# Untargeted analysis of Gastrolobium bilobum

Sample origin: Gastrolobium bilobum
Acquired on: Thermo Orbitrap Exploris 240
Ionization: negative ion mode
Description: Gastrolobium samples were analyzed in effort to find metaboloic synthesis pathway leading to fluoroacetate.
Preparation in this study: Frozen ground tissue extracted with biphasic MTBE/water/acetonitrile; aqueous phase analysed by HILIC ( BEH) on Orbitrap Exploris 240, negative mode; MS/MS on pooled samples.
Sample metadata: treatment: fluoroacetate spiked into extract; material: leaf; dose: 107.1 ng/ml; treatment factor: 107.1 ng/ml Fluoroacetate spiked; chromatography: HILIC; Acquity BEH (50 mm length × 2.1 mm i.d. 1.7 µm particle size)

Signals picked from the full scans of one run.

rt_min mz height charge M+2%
2.87 224.8035 4.7e4 - -
2.88 100.9049 6.8e4 - -
2.88 144.9433 7.8e4 - -
2.88 316.8013 4.9e4 - -
2.88 190.9231 4.7e4 - -
2.89 349.8670 4.5e4 - -
2.90 188.8878 4.8e4 - -
2.90 128.9596 5.2e4 - -
2.90 82.0285 4.9e4 - -
2.90 102.9488 1.7e5 - -
2.90 207.0510 7.2e4 - -
2.91 144.8942 5.3e4 - -
2.91 163.0248 8.5e4 - -
2.91 146.0347 7.1e4 - -
2.91 100.9049 6.4e4 - -
2.91 162.8934 6.2e4 - -
2.91 257.9549 1.0e5 - -
2.91 80.0016 6.3e4 - -
2.92 534.8042 7.2e4 - -
2.92 336.8588 5.2e5 - -
2.92 100.9050 7.9e4 - -
2.92 150.9829 6.1e4 - -
2.93 210.9497 9.3e4 - -
2.93 174.8649 6.5e4 - -
2.93 68.9960 1.8e5 - -
2.93 258.9513 1.4e5 - -
2.93 248.8870 5.5e4 - -
2.93 289.9367 2.2e5 - -
2.93 353.8490 8.2e4 - -
2.93 232.9319 6.2e4 - -
2.94 337.8612 6.5e4 - -
2.94 136.9837 5.8e4 - -
2.94 207.9761 1.7e5 - -
2.94 166.9937 1.5e5 - -
2.94 195.8945 4.7e4 - -
2.94 152.9786 2.8e5 - -
2.94 96.9696 1.5e5 - -
2.94 308.8637 6.6e4 - -
2.94 231.9552 6.9e4 - -
2.94 234.8323 4.5e4 - -
2.95 235.9261 3.2e5 - -
2.95 181.9769 1.1e5 - -
2.95 164.9285 4.5e4 - -
2.95 366.9845 9.6e4 - -
2.95 191.9322 9.5e4 - -
2.95 154.9742 5.2e5 - -
2.95 227.0589 8.9e4 - -
2.95 234.7614 6.4e4 - -
2.95 202.9611 5.5e4 - -
2.95 114.9898 4.3e4 - -
2.96 155.8970 5.9e4 - -
2.96 389.8615 5.7e4 - -
2.96 258.9593 5.6e4 - -
2.96 285.9086 1.0e5 - -
2.96 159.8868 1.0e5 - -
2.96 297.9851 6.9e4 - -
2.96 306.9376 2.4e5 - -
2.96 184.9504 8.9e4 - -
2.96 100.9051 7.7e4 - -
2.96 188.9330 1.9e5 - -
2.96 404.8462 1.4e5 - -
2.96 174.9609 4.7e4 - -
2.97 232.9522 9.8e4 - -
2.97 204.9565 2.3e5 - -
2.97 68.0016 1.5e5 - -
2.97 280.9383 1.2e5 - -
2.97 344.9789 6.9e4 - -
2.97 307.8560 6.8e4 - -
2.97 227.0612 6.7e4 - -
2.97 128.9750 6.1e4 - -
2.98 208.9770 7.0e4 - -
2.98 342.8249 4.5e4 - -
2.98 197.8898 4.8e5 - -
2.98 210.9836 1.4e5 - -
2.98 82.9719 5.1e4 - -
2.98 335.8910 4.9e4 - -
2.98 376.8124 4.7e4 - -
2.99 224.9087 1.7e5 - -
2.99 190.8883 4.8e4 - -
2.99 182.9971 1.7e5 - -
2.99 184.9928 1.2e5 - -
2.99 229.0091 9.1e4 - -
2.99 476.7762 5.0e4 - -
3.00 346.9784 1.9e5 - -
3.00 210.8841 9.8e4 - -
3.00 244.9855 8.9e4 - -
3.00 190.9228 5.9e4 - -
3.00 248.9608 5.1e4 - -
3.00 257.9584 4.8e4 - -
3.00 232.7639 8.5e4 - -
3.01 482.7891 8.4e4 - -
3.01 254.9391 4.4e4 - -
3.01 91.0242 6.9e4 - -
3.01 214.8799 1.3e5 - -
3.01 178.9574 5.6e4 - -
3.01 410.8119 4.8e4 - -
3.02 264.8818 5.4e4 - -
3.02 357.9239 4.5e4 - -
3.02 120.0315 1.7e5 - -
3.02 256.9464 4.5e4 - -
3.02 91.0005 4.2e5 - -
3.02 153.9000 9.4e4 - -
3.03 212.8818 6.4e4 - -
3.03 91.0109 6.6e4 - -
3.04 386.8413 2.2e5 - -
3.04 182.9744 6.9e4 - -
3.04 161.0456 4.7e4 - -
3.04 227.0602 7.1e4 - -
3.04 376.8125 5.4e4 - -
3.05 189.8581 2.2e5 - -
3.05 146.9386 5.9e5 - -
3.05 191.9321 5.8e4 - -
3.05 75.0087 2.1e5 - -
3.06 410.8120 4.5e4 - -
3.06 183.0023 6.3e4 - -
3.06 190.9341 5.1e4 - -
3.06 96.0203 4.6e4 - -
3.06 224.8034 8.0e4 - -
3.06 227.0618 5.1e4 - -
3.07 196.8944 8.2e4 - -
3.07 190.8883 4.5e4 - -
3.07 472.8336 1.1e5 - -
3.07 116.9286 4.8e4 - -
3.07 182.9746 6.4e4 - -
3.08 100.9051 5.8e4 - -
3.08 246.9877 5.2e4 - -
3.08 191.8551 4.4e4 - -
3.09 66.0098 1.0e5 - -
3.09 187.8610 3.1e5 - -
3.09 87.0087 1.7e5 - -
3.09 340.8359 7.7e4 - -
3.09 93.0079 5.7e5 - -
3.09 226.8012 7.8e4 - -
3.09 230.7663 5.1e4 - -
3.09 225.8974 5.1e4 - -
3.10 227.0590 7.6e4 - -
3.10 476.7764 5.0e4 - -
3.10 82.9719 4.6e4 - -
3.10 182.9730 6.4e4 - -
3.10 80.0016 5.9e4 - -
3.10 113.9889 1.5e5 - -
3.10 191.9323 5.1e4 - -
3.11 90.9998 4.0e5 - -
3.11 133.0142 4.3e4 - -
3.12 91.0004 4.4e5 - -
3.12 182.9748 7.1e4 - -
3.12 190.9226 4.5e4 - -
3.14 408.8231 8.7e4 - -
3.14 194.9887 5.1e4 - -
3.14 378.9184 6.1e4 - -
3.14 68.9959 1.5e5 - -
3.14 164.8362 1.2e5 - -
3.15 182.9745 5.6e4 - -
3.15 89.0246 5.6e5 1 -
3.15 68.9959 1.6e5 - -
3.15 190.8424 5.7e4 - -
3.15 161.8846 5.6e4 - -
3.16 163.9857 4.8e4 - -
3.16 264.8819 6.4e4 - -
3.16 100.9051 4.4e4 - -
3.17 344.9790 7.2e4 - -
3.17 101.9809 4.4e4 - -
3.17 540.8211 6.4e4 - -
3.17 366.9845 5.6e4 - -
3.17 183.0025 6.4e4 - -
3.18 162.8391 2.8e5 - -
3.19 310.9311 8.4e4 - -
3.20 258.9159 3.6e5 - -
3.20 332.8694 6.2e4 - -
3.21 273.0204 4.5e4 - -
3.22 120.0316 1.9e5 - -
3.22 82.9719 4.9e4 - -
3.23 384.9355 4.8e4 - -
3.23 96.0203 5.1e4 - -
3.24 155.8742 1.1e5 - -
3.24 168.9894 6.2e4 - -
3.24 326.9034 2.9e5 - -
3.24 232.9445 7.4e4 - -
3.24 135.0425 4.4e4 - -
3.25 91.0002 4.1e5 - -
3.25 68.9959 1.4e5 - -
3.25 227.0541 6.2e4 - -
3.25 183.0031 5.2e4 - -
3.25 343.8938 4.4e4 - -
3.26 273.0203 4.3e4 - -
3.27 160.8420 2.4e5 - -
3.27 462.8782 5.4e4 - -
3.28 411.8810 5.9e4 - -
3.28 384.8619 5.9e4 - -
3.28 157.8719 7.5e4 - -
3.29 90.9998 3.6e5 - -
3.29 248.8871 6.4e4 - -
3.29 275.9061 6.2e4 - -
3.29 91.0240 5.6e4 - -
3.29 104.9538 4.5e4 - -
3.29 96.0203 4.4e4 - -
3.29 182.9739 4.7e4 - -
3.29 394.8907 2.0e5 - -
3.30 68.9959 1.2e5 - -
3.30 79.0176 4.7e4 - -
3.31 164.9570 9.5e4 - -
3.31 254.9264 4.7e4 - -
3.31 190.8884 4.6e4 - -
3.31 93.0205 1.5e5 - -
3.32 316.8746 7.2e4 - -
3.33 89.0244 5.7e5 - -
3.33 102.9568 8.8e4 - -
3.33 343.8935 4.8e4 - -
3.34 57.9757 5.0e4 - -
3.34 237.8711 4.5e4 - -
3.35 89.0244 5.6e5 - -
3.35 191.0561 1.5e5 - -
3.35 170.8333 8.6e4 - -
3.35 144.9918 4.4e4 - -
3.35 163.9857 4.6e4 - -
3.35 238.8702 4.4e4 - -
3.36 157.0118 4.8e4 - -
3.36 194.9887 4.8e4 - -
3.36 248.9605 2.5e5 - -
3.36 129.9758 2.4e5 - -
3.36 212.9792 1.1e5 - -
3.36 101.9809 6.4e4 - -
3.36 133.0143 6.4e4 - -
3.36 227.0610 5.3e4 - -
3.37 384.9354 6.8e4 - -
3.37 172.8306 4.6e4 - -
3.38 316.9480 1.4e5 - -
3.38 68.9959 1.2e5 - -
3.38 102.9567 1.0e5 - -
3.38 100.9336 5.1e5 - -
3.38 116.9285 3.3e5 - -
3.38 265.9507 5.1e4 - -
3.39 119.9075 4.7e4 - -
3.39 318.9798 1.1e5 - -
3.39 240.8709 6.8e4 - -
3.40 247.9600 1.2e5 - -
3.40 68.9958 1.1e5 - -
3.40 93.0079 4.6e5 - -
3.40 87.0087 1.3e5 - -
3.40 168.8362 5.9e4 - -
3.41 333.9382 4.8e4 - -
3.41 197.9631 4.2e5 - -
3.42 90.9997 3.6e5 - -
3.42 182.9788 7.0e4 - -
3.42 273.8912 5.6e4 - -
3.42 367.9066 5.8e4 - -
3.42 82.9719 5.1e4 - -
3.42 116.9285 5.3e5 - -
3.42 165.8945 5.0e4 - -
3.42 306.9192 4.8e4 - -
3.43 227.0591 5.7e4 - -
3.43 177.9031 1.0e5 - -
3.44 116.9285 5.9e5 - -
3.44 238.9317 5.6e4 - -
3.44 171.9469 1.9e5 - -
3.44 223.9086 7.3e4 - -
3.45 396.8912 6.1e4 - -
3.45 355.1581 4.5e4 - -
3.45 119.9470 1.0e5 - -
3.45 99.9258 9.9e4 - -
3.45 96.0203 5.3e4 - -
3.45 215.8767 1.2e5 - -
3.45 195.9058 7.5e4 - -
3.46 194.9058 3.6e5 - -
3.46 213.8798 2.8e5 - -
3.47 174.9262 5.4e4 - -
3.48 227.0546 5.3e4 - -
3.48 328.9039 1.0e5 - -
3.49 145.9236 4.9e5 - -
3.49 101.9414 6.5e4 - -
3.49 134.8946 4.7e5 - -
3.49 167.8367 2.8e5 - -
3.50 252.9034 5.5e4 - -
3.50 227.0588 6.5e4 - -
3.50 119.9243 5.2e4 - -
3.51 118.9242 3.1e5 - -
3.51 134.8652 1.2e5 - -
3.51 173.8288 5.4e4 - -
3.52 204.0854 7.7e4 - -
3.52 159.8869 4.7e4 - -
3.52 169.8340 3.7e5 - -
3.52 201.9061 2.7e5 - -
3.52 68.9958 8.0e4 - -
3.52 160.9355 6.2e4 - -
3.53 171.8315 2.1e5 - -
3.53 174.8872 6.0e4 - -
3.53 227.0554 5.8e4 - -
3.53 260.9163 1.6e5 - -
3.53 184.9159 9.7e4 - -
3.53 147.9270 5.3e4 - -
3.53 330.8989 4.7e4 - -
3.54 194.8557 1.3e5 - -
3.55 245.8948 2.2e5 - -
3.55 221.9029 5.4e4 - -
3.55 247.8922 4.4e4 - -
3.55 243.8993 5.3e5 - -
3.55 216.8805 1.3e5 - -
3.55 196.8532 1.2e5 - -
3.55 259.8162 6.1e4 - -
3.56 286.8412 4.9e4 - -
3.56 189.8615 5.8e4 - -
3.56 191.8579 5.6e4 - -
3.57 195.8109 1.1e5 - -
3.57 316.7391 7.7e4 - -
3.57 277.9065 5.9e4 - -
3.57 198.8506 5.8e4 - -
3.57 218.8765 8.0e4 - -
3.57 233.9362 4.6e4 - -
3.57 256.8463 1.2e5 - -
3.57 68.9958 7.3e4 - -
3.58 115.9207 3.3e5 - -
3.58 197.8079 1.4e5 - -
3.58 185.9112 8.4e4 - -
3.58 199.8050 7.9e4 - -
3.58 208.8249 4.5e4 - -
3.58 130.9396 5.1e4 - -
3.59 115.9207 3.4e5 - -
3.59 99.9258 1.2e5 - -
3.59 203.9367 4.7e4 - -
3.60 80.0016 5.3e4 - -
3.61 115.9207 3.4e5 - -
3.61 100.9284 5.3e4 - -
3.62 227.0604 6.2e4 - -
3.62 100.9290 5.3e4 - -
3.62 165.9291 5.0e4 - -
3.62 158.9755 4.9e4 - -
3.63 115.9207 3.9e5 - -
3.63 100.9380 5.8e4 - -
3.64 96.0203 4.4e4 - -
3.65 130.9396 6.6e4 - -
3.65 222.8408 4.5e4 - -
3.65 359.8453 5.2e4 - -
3.65 357.8497 4.3e4 - -
3.65 100.9290 6.1e4 - -
3.65 98.9391 4.2e5 - -
3.66 213.8798 4.5e4 - -
3.66 115.9207 3.9e5 - -
3.67 68.9958 6.8e4 - -
3.68 227.0574 6.5e4 - -
3.68 396.8524 4.8e4 - -
3.68 120.0315 1.6e5 - -
3.69 115.9207 3.8e5 - -
3.69 200.8530 5.0e4 - -
3.70 130.9397 7.3e4 - -
3.70 227.0541 5.2e4 - -
3.70 229.9161 4.3e4 - -
3.70 98.9391 4.5e5 - -
3.71 119.9243 4.4e4 - -
3.72 130.9397 8.4e4 - -
3.73 339.2000 4.4e4 - -
3.73 227.0618 5.1e4 - -
3.74 200.8531 4.7e4 - -
3.74 115.9207 4.2e5 - -
3.74 222.8408 4.5e4 - -
3.75 96.0203 5.0e4 - -
3.75 80.0016 4.9e4 - -
3.77 227.0603 5.6e4 - -
